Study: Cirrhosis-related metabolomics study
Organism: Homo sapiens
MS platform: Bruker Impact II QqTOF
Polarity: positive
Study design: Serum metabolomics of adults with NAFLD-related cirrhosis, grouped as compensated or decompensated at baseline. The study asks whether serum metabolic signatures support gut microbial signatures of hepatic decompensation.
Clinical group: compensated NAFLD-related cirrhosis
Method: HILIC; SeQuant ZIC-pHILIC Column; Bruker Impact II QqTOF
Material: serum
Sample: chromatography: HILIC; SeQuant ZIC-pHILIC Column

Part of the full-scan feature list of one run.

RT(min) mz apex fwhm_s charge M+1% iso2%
5.48 791.899 1.1e3 39 - - -
5.48 871.415 1.1e3 30 - - -
5.48 736.023 1.1e3 33 3 169 -
5.48 694.492 9.8e2 39 - - -
5.53 189.082 2.3e3 15 - - -
5.53 894.631 2.2e3 30 - - -
5.53 743.524 2.1e3 30 3 77 -
5.53 874.613 2.0e3 21 - - -
5.53 756.551 1.9e3 39 - - -
5.53 838.593 1.9e3 27 1 69 -
5.53 765.380 1.9e3 42 3 88 -
5.53 856.803 1.8e3 33 - - -
5.53 784.725 1.8e3 33 3 88 -
5.53 865.408 1.8e3 33 - - -
5.53 868.607 1.8e3 27 - - -
5.53 725.511 1.8e3 18 - - -
5.53 836.586 1.8e3 33 - - -
5.53 806.739 1.8e3 27 - - -
5.53 842.188 1.6e3 15 - - -
5.53 770.378 1.6e3 39 2 78 -
5.53 767.543 1.6e3 39 - - -
5.53 833.387 1.6e3 27 - - -
5.53 882.616 1.6e3 24 - - -
5.53 935.658 1.6e3 18 - - -
5.53 789.731 1.6e3 12 3 123 -
5.53 841.990 1.6e3 21 - - -
5.53 906.636 1.6e3 24 - - -
5.53 743.690 1.5e3 24 - - -
5.53 897.633 1.5e3 18 - - -
5.53 733.854 1.5e3 45 - - -
5.53 860.601 1.5e3 21 - - -
5.53 848.194 1.5e3 18 - - -
5.53 796.895 1.4e3 15 3 113 -
5.53 843.592 1.4e3 39 - - -
5.53 923.651 1.4e3 30 - - -
5.53 859.210 1.4e3 24 - - -
5.53 859.604 1.4e3 30 - - -
5.53 785.223 1.4e3 30 - - -
5.53 877.612 1.4e3 27 - - -
5.53 833.761 1.4e3 15 - - -
5.53 838.993 1.4e3 45 - - -
5.53 824.395 1.4e3 39 - - -
5.53 767.704 1.4e3 27 - - -
5.53 888.628 1.4e3 39 - - -
5.53 777.379 1.4e3 30 2 122 -
5.53 804.237 1.4e3 21 3 161 -
5.53 885.624 1.3e3 45 - - -
5.53 830.388 1.3e3 36 - - -
5.53 794.891 1.3e3 27 - - -
5.53 794.721 1.3e3 30 3 120 -
5.53 748.861 1.3e3 33 - - -
5.53 891.428 1.3e3 30 - - -
5.53 760.866 1.3e3 36 - - -
5.53 848.592 1.3e3 36 - - -
5.53 876.814 1.3e3 36 - - -
5.53 778.547 1.3e3 42 - - -
5.53 799.401 1.2e3 39 3 104 -
5.53 833.188 1.2e3 21 - - -
5.53 888.826 1.2e3 18 - - -
5.53 714.671 1.2e3 39 - - -
5.53 917.644 1.2e3 24 - - -
5.53 938.659 1.2e3 21 - - -
5.53 717.505 1.2e3 48 - - -
5.53 870.617 1.1e3 18 - - -
5.53 862.205 1.1e3 21 - - -
5.53 816.743 1.1e3 27 - - -
5.53 873.817 1.1e3 18 - - -
5.53 842.391 1.1e3 33 - - -
5.53 807.066 1.1e3 39 - - -
5.53 841.088 1.1e3 24 - - -
5.53 819.079 1.0e3 21 2 158 -
5.58 874.214 1.4e3 27 - - -
5.63 542.332 2.4e3 41 - - -
5.68 480.353 2.3e3 73 - - -
5.68 570.364 2.3e3 35 1 28 -
5.68 964.658 2.2e3 18 - - -
5.68 508.350 2.1e3 58 - - -
5.68 1001.671 2.0e3 12 - - -
5.68 548.378 1.8e3 64 1 30 -
5.68 466.327 1.8e3 15 - - -
5.68 509.348 1.6e3 41 - - -
5.68 508.384 1.6e3 85 - - -
5.68 528.317 1.2e3 18 - - -
5.68 647.515 6.7e2 24 - - -
5.73 975.650 2.6e3 15 - - -
5.73 999.648 2.2e3 15 - - -
5.73 540.376 1.7e3 21 1 43 -
5.73 476.285 1.3e3 23 - - -
5.73 452.286 1.2e3 15 - - -
5.73 950.639 9.6e2 12 - - -
5.73 680.488 8.1e2 70 - - -
5.73 677.562 6.2e2 110 - - -
5.73 621.314 5.2e2 20 - - -
5.78 411.256 7.1e2 20 - - -
5.78 554.402 6.7e2 32 - - -
5.78 558.299 6.3e2 35 - - -
5.78 536.343 5.9e2 23 - - -
5.78 597.307 5.9e2 18 - - -
5.78 682.411 5.3e2 23 - - -
5.83 121.127 1.3e3 67 - - -
